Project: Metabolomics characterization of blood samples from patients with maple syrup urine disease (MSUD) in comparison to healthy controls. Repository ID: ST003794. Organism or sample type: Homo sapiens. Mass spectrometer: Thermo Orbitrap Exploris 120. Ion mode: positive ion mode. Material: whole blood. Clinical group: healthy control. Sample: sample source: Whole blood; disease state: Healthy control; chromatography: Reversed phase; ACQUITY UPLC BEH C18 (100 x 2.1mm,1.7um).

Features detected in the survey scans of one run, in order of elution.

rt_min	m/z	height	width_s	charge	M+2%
0.51	158.922	5.4e5	2	-	-
0.51	472.576	5.2e5	1	-	-
0.51	171.017	5.2e5	2	-	-
0.51	376.678	5.2e5	1	-	-
0.51	510.567	5.0e5	1	-	-
0.51	324.711	4.9e5	1	-	-
0.51	362.701	4.6e5	1	-	-
0.51	530.535	4.5e5	1	-	-
0.51	230.810	4.5e5	1	-	-
0.51	420.660	4.4e5	1	-	-
0.51	586.496	4.4e5	1	-	-
0.51	259.892	4.4e5	2	-	-
0.51	434.637	4.4e5	1	-	-
0.51	440.628	4.2e5	1	-	-
0.51	303.913	4.0e5	1	-	-
0.51	246.917	4.0e5	2	-	-
0.51	398.644	3.9e5	1	-	-
0.51	364.698	3.8e5	1	-	-
0.51	290.766	3.7e5	1	-	-
0.51	466.585	3.6e5	1	-	-
0.51	228.813	3.5e5	1	-	-
0.51	514.561	3.5e5	1	-	-
0.51	308.737	3.3e5	1	-	-
0.51	544.512	3.3e5	1	-	-
0.51	602.471	3.3e5	1	-	-
0.51	344.743	3.1e5	2	-	-
0.51	382.670	3.0e5	1	-	-
0.51	422.657	3.0e5	1	-	-
0.51	350.918	3.0e5	1	-	-
0.51	321.884	2.9e5	1	-	-
0.51	588.494	2.8e5	1	-	-
0.51	272.977	2.7e5	2	-	-
0.51	377.845	2.6e5	1	-	-
0.51	282.944	2.6e5	1	-	-
0.51	253.936	2.5e5	1	-	-
0.51	142.048	2.5e5	2	-	-
0.51	306.787	2.5e5	1	-	-
0.51	317.851	2.3e5	1	-	-
0.51	393.781	2.3e5	1	-	-
0.51	379.843	2.3e5	1	-	-
0.51	474.574	2.3e5	1	-	-
0.51	458.600	2.2e5	1	-	-
0.51	467.713	2.2e5	1	-	-
0.51	277.864	2.2e5	2	-	-
0.51	395.817	2.2e5	1	-	-
0.51	158.021	2.0e5	1	-	-
0.51	190.823	1.9e5	1	-	-
0.51	120.966	1.9e5	1	-	-
0.51	98.920	1.8e5	2	-	-
0.51	205.068	1.7e5	2	-	-
0.51	168.006	1.7e5	1	-	-
0.51	278.982	1.7e5	1	-	-
0.51	173.092	1.7e5	3	-	-
0.51	646.452	1.6e5	1	-	-
0.51	312.795	1.5e5	1	-	-
0.51	287.939	1.4e5	1	-	-
0.51	223.972	1.3e6	2	-	-
0.51	170.042	1.0e6	1	-	-
0.51	186.016	9.2e5	2	-	-
0.51	176.139	9.2e5	2	-	-
0.51	276.985	5.1e5	2	-	-
0.51	229.980	3.9e5	2	-	-
0.51	335.861	2.7e5	1	-	-
0.51	393.819	2.5e5	1	-	-
0.51	225.970	2.4e5	1	-	-
0.51	297.905	2.2e5	1	-	-
0.51	281.931	2.0e5	1	-	-
0.52	126.022	1.5e6	1	-	-
0.52	207.998	1.5e6	2	-	-
0.52	257.147	6.3e5	1	-	-
0.52	338.985	3.3e5	2	-	-
0.52	237.181	3.0e5	1	-	-
0.52	252.015	2.9e5	1	-	-
0.52	155.043	2.9e5	2	-	-
0.52	192.024	2.7e5	2	-	-
0.52	236.041	2.3e5	1	-	-
0.52	321.892	1.5e5	1	-	-
0.52	383.116	1.3e6	2	1	-
0.52	121.072	1.2e6	2	-	-
0.52	145.050	7.9e5	1	1	-
0.52	198.085	4.5e5	2	-	-
0.52	263.074	3.5e5	2	-	-
0.52	152.032	3.4e5	2	-	-
0.52	76.039	2.3e5	2	-	-
0.52	298.993	2.2e5	2	-	-
0.52	323.011	2.2e5	1	-	-
0.52	243.038	1.4e5	2	-	-
0.52	319.161	1.4e5	2	-	-
0.53	133.061	1.0e6	2	-	-
0.53	106.050	9.9e5	2	-	-
0.53	184.073	9.7e5	3	-	-
0.53	134.045	8.3e5	4	-	-
0.53	270.118	4.4e5	2	-	-
0.53	260.053	2.9e5	2	-	-
0.53	142.026	2.7e5	2	-	-
0.53	378.959	2.7e5	2	-	-
0.53	191.066	2.2e5	1	-	-
0.53	256.103	2.0e5	1	-	-
0.53	241.103	2.0e5	2	-	-
0.53	133.050	1.8e5	5	-	-
0.53	117.066	1.7e5	4	-	-
0.53	128.018	1.3e5	2	-	-
0.53	216.063	1.1e6	2	-	-
0.53	325.113	9.0e5	3	-	-
0.53	102.055	8.1e5	3	-	-
0.53	205.082	5.9e5	5	-	-
0.53	166.053	5.2e5	3	-	-
0.53	252.108	4.5e5	2	-	-
0.53	277.176	4.4e5	2	-	-
0.53	84.044	3.8e5	4	-	-
0.53	171.005	3.7e5	3	-	-
0.53	103.039	2.7e5	4	-	-
0.53	223.092	2.5e5	2	-	-
0.53	179.055	2.4e5	2	-	-
0.53	309.129	1.8e5	2	-	-
0.53	262.140	1.5e5	2	-	-
0.53	223.081	1.3e5	2	-	-
0.53	127.039	9.0e5	4	1	-
0.53	180.087	8.2e5	2	-	-
0.53	212.043	6.3e5	2	-	-
0.53	97.029	5.3e5	3	-	-
0.53	76.076	5.3e5	2	-	-
0.53	225.016	4.0e5	2	-	-
0.53	119.084	2.6e5	4	-	-
0.53	74.060	2.3e5	3	-	-
0.53	308.109	2.0e5	2	-	-
0.53	349.208	1.5e5	2	-	-
0.53	113.071	1.3e5	2	-	-
0.54	227.125	9.1e5	2	1	-
0.54	85.029	8.0e5	3	-	-
0.54	204.087	6.9e5	1	-	-
0.54	187.000	6.4e5	3	-	-
0.54	243.026	3.1e5	4	-	-
0.54	447.068	2.4e5	3	-	-
0.54	273.156	2.3e5	2	-	-
0.54	265.023	1.9e5	4	-	-
0.54	115.087	1.6e5	3	-	-
0.54	144.066	1.3e5	2	-	-
0.54	94.065	9.1e5	1	1	-
0.54	340.081	7.7e5	3	1	-
0.54	317.056	7.3e5	4	1	-
0.54	163.060	5.1e5	5	-	-
0.54	356.076	4.4e5	4	-	-
0.54	490.177	3.6e5	2	-	-
0.54	338.065	3.4e5	4	-	-
0.54	168.990	3.1e5	3	-	-
0.54	432.171	2.6e5	2	-	-
0.54	353.036	1.9e5	4	-	-
0.54	167.048	1.8e5	3	-	-
0.54	326.116	1.7e5	3	-	-
0.54	462.182	1.4e5	2	-	-
0.54	374.042	1.4e5	4	-	-
0.54	145.013	1.3e5	2	-	-
0.54	277.032	1.3e5	3	-	-
0.55	322.993	1.1e6	17	-	-
0.55	294.096	1.1e6	1	-	-
0.55	381.079	6.2e5	3	1	-
0.55	310.113	4.3e5	4	-	-
0.55	177.087	3.9e5	4	-	-
0.55	365.105	3.7e5	2	-	-
0.55	347.167	1.8e5	3	-	-
0.55	150.979	1.3e5	2	-	-
0.55	403.156	1.3e5	1	-	-
0.55	406.157	3.6e5	3	-	-
0.55	468.194	2.8e5	2	-	-
0.55	117.055	2.8e5	4	-	-
0.55	126.055	1.4e5	4	-	-
0.56	129.066	1.3e6	3	-	-
0.56	360.150	8.6e5	4	1	-
0.56	493.063	2.4e5	2	-	-
0.56	143.034	2.1e5	5	-	-
0.56	245.136	1.8e5	2	-	-
0.56	441.101	1.7e5	3	-	-
0.56	250.153	1.7e5	2	-	-
0.56	115.039	1.6e5	7	-	-
0.56	226.056	1.4e5	5	-	-
0.56	323.145	8.0e5	3	-	-
0.56	170.033	2.9e5	2	-	-
0.56	167.154	2.2e5	25	-	-
0.56	526.073	2.2e5	2	-	-
0.56	245.061	2.0e5	2	-	-
0.56	262.103	1.9e5	4	-	-
0.56	513.056	1.8e5	2	-	-
0.56	423.090	1.6e5	2	-	-
0.56	615.236	1.5e5	3	-	-
0.57	133.074	1.5e6	3	-	-
0.57	104.071	9.7e5	3	-	-
0.57	204.087	9.6e5	4	-	-
0.57	291.167	7.4e5	2	-	-
0.57	263.088	7.1e5	11	-	-
0.57	383.965	3.8e5	5	-	-
0.57	405.010	3.5e5	3	-	-
0.57	191.019	3.3e5	3	-	-
0.57	383.983	3.2e5	4	-	-
0.57	293.066	2.7e5	1	-	-
0.57	716.259	2.4e5	3	-	-
0.57	608.149	2.1e5	2	-	-
0.57	147.114	1.9e5	4	-	-
0.57	154.059	1.9e5	1	-	-
0.57	85.065	1.6e5	15	-	-
0.57	306.093	1.6e5	3	-	-
0.57	224.063	1.6e5	4	-	-
0.57	114.055	1.5e5	6	-	-
0.57	269.125	1.5e5	2	-	-
0.57	609.147	1.5e5	3	-	-
0.57	292.103	1.4e5	4	-	-
0.57	349.018	1.3e6	7	-	-
0.57	84.081	5.2e5	4	-	-
0.57	186.076	4.1e5	4	-	-
0.57	691.012	1.8e5	4	-	-
0.57	482.199	1.7e5	2	-	-
0.57	516.008	1.4e5	4	-	-
0.57	138.055	9.5e5	3	-	-
0.57	381.986	9.2e5	4	-	-
0.57	477.079	7.5e5	2	-	-
0.57	293.079	6.3e5	5	-	-
0.57	769.170	6.1e5	2	1	-
0.57	443.986	4.4e5	3	-	-
0.57	461.073	4.0e5	2	-	-
0.57	117.068	3.7e5	3	-	-
0.57	302.019	3.5e5	7	-	-
0.57	489.115	3.4e5	4	-	-
0.57	676.057	2.8e5	2	-	-
0.57	87.044	2.8e5	3	-	-
0.57	242.114	2.3e5	3	-	-
0.57	688.126	2.1e5	3	-	-
0.57	406.042	1.8e5	2	-	-
0.57	636.105	1.8e5	5	-	-
0.57	753.164	1.5e5	2	-	-
0.57	337.062	1.5e5	2	-	-
0.58	930.192	1.0e6	4	1	13
0.58	344.014	8.0e5	4	-	-
0.58	674.077	3.2e5	3	-	-
0.58	345.106	2.7e5	3	-	-
0.58	162.076	1.7e5	4	-	-
0.58	527.183	1.6e5	3	-	-
0.58	70.900	1.3e5	3	-	-
0.58	872.187	1.3e5	2	-	-
0.58	371.101	1.3e5	4	-	-
0.58	129.055	6.0e5	3	-	-
0.58	99.044	2.8e5	8	-	-
0.58	708.256	2.0e5	3	-	-
0.58	462.195	1.7e5	1	-	-
0.58	458.187	1.6e5	1	-	-
0.58	255.038	1.6e5	4	-	-
0.58	231.134	1.5e5	1	-	-
0.59	73.275	1.4e6	3	-	-
0.59	188.103	8.9e5	2	-	-
0.59	351.013	6.2e5	5	-	-
0.59	585.189	4.7e5	4	-	-
0.59	641.109	3.8e5	4	1	36
0.59	562.084	3.8e5	2	-	-
0.59	214.119	3.3e5	2	-	-
0.59	73.274	3.1e5	2	-	-
0.59	518.296	3.0e5	2	-	-
0.59	204.098	2.3e5	3	-	-
0.59	337.160	2.3e5	2	-	-
0.59	189.123	2.1e5	2	-	-
0.59	178.071	1.6e5	2	-	-
0.59	88.039	1.4e5	4	-	-
0.59	387.151	9.5e5	6	1	-
0.59	219.098	5.6e5	3	-	-
0.59	191.103	5.1e5	3	-	-
0.59	192.123	4.1e5	2	-	-
0.59	367.991	3.0e5	15	-	-
0.59	222.097	3.0e5	6	-	-
0.59	515.220	2.6e5	2	-	-
0.59	623.136	2.3e5	6	-	-
0.59	366.140	2.1e5	5	-	-
0.59	332.145	1.9e5	2	-	-
0.59	73.526	1.7e5	3	-	-
0.59	239.064	1.5e5	4	-	-
0.59	870.309	1.5e5	3	-	-
0.59	162.022	1.3e5	4	-	-
0.60	189.087	1.1e6	7	1	-
0.60	272.106	4.7e5	3	-	-
0.60	276.119	2.9e5	4	-	-
0.60	286.103	2.5e5	4	-	-
0.60	261.181	2.1e5	3	-	-
0.60	182.102	1.8e5	4	-	-
0.60	224.113	1.5e5	4	-	-
0.60	721.251	1.4e5	2	-	-
0.60	351.019	1.3e5	5	-	-
0.60	246.091	1.1e6	7	-	-
0.60	236.096	7.2e5	13	1	27
0.60	188.116	3.0e5	2	-	-
0.60	214.051	2.3e5	4	-	-
0.60	187.058	2.2e5	4	-	-
0.61	73.275	1.4e6	5	-	-
0.61	132.079	1.1e6	1	-	-
0.61	134.027	9.4e5	3	-	-
0.61	247.093	7.9e5	6	-	-
0.61	384.150	5.0e5	3	-	-
0.61	229.130	3.1e5	3	-	-
0.61	69.033	3.1e5	3	-	-
0.61	700.014	3.0e5	2	-	-
0.61	939.193	2.0e5	4	-	-
0.61	660.083	1.8e5	4	-	-
0.61	702.011	1.7e5	4	-	-
0.61	170.081	1.4e5	11	-	-
0.61	199.071	1.3e5	3	-	-
0.61	350.015	1.2e6	6	-	-
0.61	649.099	1.2e6	3	1	73
0.61	186.106	7.8e5	2	-	-
0.61	648.106	5.4e5	4	-	-
0.61	798.271	3.3e5	4	-	-
0.61	361.165	2.7e5	2	-	-
0.61	247.140	2.5e5	3	-	-
0.61	427.095	2.4e5	2	-	-
0.61	204.154	2.4e5	3	-	-
0.61	348.014	2.0e5	6	-	-
0.61	395.987	2.0e5	4	-	-
0.61	257.248	2.0e5	5	-	-
0.61	268.052	1.9e5	2	-	-
0.61	586.097	1.8e5	2	-	-
0.61	165.076	1.7e5	3	-	-
0.61	867.189	1.4e5	3	-	-
0.62	584.101	3.7e5	2	-	-
0.62	396.981	3.6e5	4	-	-
0.62	575.098	2.4e5	3	-	-
0.62	459.185	1.5e5	2	-	-
0.62	288.194	1.5e5	2	-	-
0.62	231.093	1.4e5	2	-	-
0.62	522.203	7.0e5	5	-	-
0.62	274.103	4.0e5	4	-	-
0.62	360.011	3.8e5	3	-	-
0.62	315.068	3.2e5	11	-	-
0.62	297.083	2.2e5	16	-	-
0.62	603.154	2.0e5	5	-	-
0.62	91.058	1.8e5	10	-	-
0.62	394.983	1.2e6	4	-	-
0.62	797.267	1.0e6	4	-	-
0.62	294.090	4.2e5	2	-	-
0.62	522.187	3.6e5	2	-	-
0.62	238.038	2.0e5	4	-	-
0.62	376.993	1.7e5	4	-	-
0.62	136.043	1.6e5	3	-	-
0.63	119.016	3.6e5	3	-	-
0.63	121.065	3.6e5	37	-	-
0.63	487.166	2.5e5	6	-	-
0.63	676.241	2.1e5	3	-	-
0.63	462.194	1.7e5	2	-	-
0.63	73.526	1.5e5	2	-	-
0.63	505.177	1.3e5	4	-	-
0.63	274.092	1.1e6	4	1	-
0.63	175.031	4.7e5	5	-	-
0.63	231.601	4.5e5	3	2	-
0.63	527.159	3.6e5	5	-	-
0.63	523.207	2.1e5	4	-	-
0.63	392.968	1.8e5	4	-	-
0.63	607.171	1.7e5	2	-	-
0.63	292.103	1.6e5	3	-	-
0.64	324.059	1.6e5	2	-	-
0.64	308.065	2.7e5	3	-	-
0.64	173.092	2.7e5	4	-	-
0.64	543.133	1.8e5	4	-	-
0.64	83.086	1.6e5	14	-	-
0.64	76.039	1.3e5	2	-	-
0.65	244.111	4.5e5	4	-	-
0.65	457.169	2.1e5	3	-	-
0.65	723.164	1.4e5	2	-	-
0.65	431.073	1.0e6	3	1	-
0.65	276.083	2.9e5	3	-	-
0.65	131.082	2.8e5	4	-	-
0.65	237.158	1.9e5	3	-	-
0.65	69.070	1.7e5	17	-	-
0.66	283.263	2.3e5	21	-	-
0.66	198.087	1.7e5	4	-	-
0.66	306.130	1.6e5	3	-	-
0.66	292.115	1.5e5	4	-	-
0.66	296.047	1.5e5	4	-	-
0.66	229.088	9.1e5	2	2	-
0.66	201.016	5.4e5	4	-	-
0.66	331.045	5.3e5	13	-	-
0.66	110.060	2.2e5	3	-	-
0.66	608.089	2.0e5	7	-	-
0.66	293.131	2.0e5	1	-	-
0.66	282.279	1.4e5	14	-	-
0.66	74.096	7.2e5	8	-	-
0.66	175.108	5.7e5	5	1	-
0.66	134.045	5.0e5	2	-	-
0.66	171.076	2.8e5	3	-	-
0.66	342.015	1.4e5	11	-	-
0.66	782.041	1.4e5	4	-	-
0.66	333.058	1.3e5	7	-	-
0.67	112.051	2.9e5	3	-	-
0.67	379.541	2.5e5	4	-	-
0.67	362.077	2.0e5	3	-	-
0.67	141.066	1.3e5	4	-	-
0.67	344.066	6.4e5	3	-	-
0.67	465.993	4.2e5	4	-	-
0.67	103.039	3.4e5	5	-	-
0.67	177.051	2.3e5	3	-	-
0.67	693.996	1.4e5	4	-	-
0.68	347.018	2.6e5	6	-	-
0.68	263.124	1.9e5	5	-	-
0.68	217.130	1.3e5	4	-	-
0.68	251.506	1.3e5	2	-	-
0.68	959.320	1.3e5	4	-	-
0.68	204.098	1.4e6	3	1	-
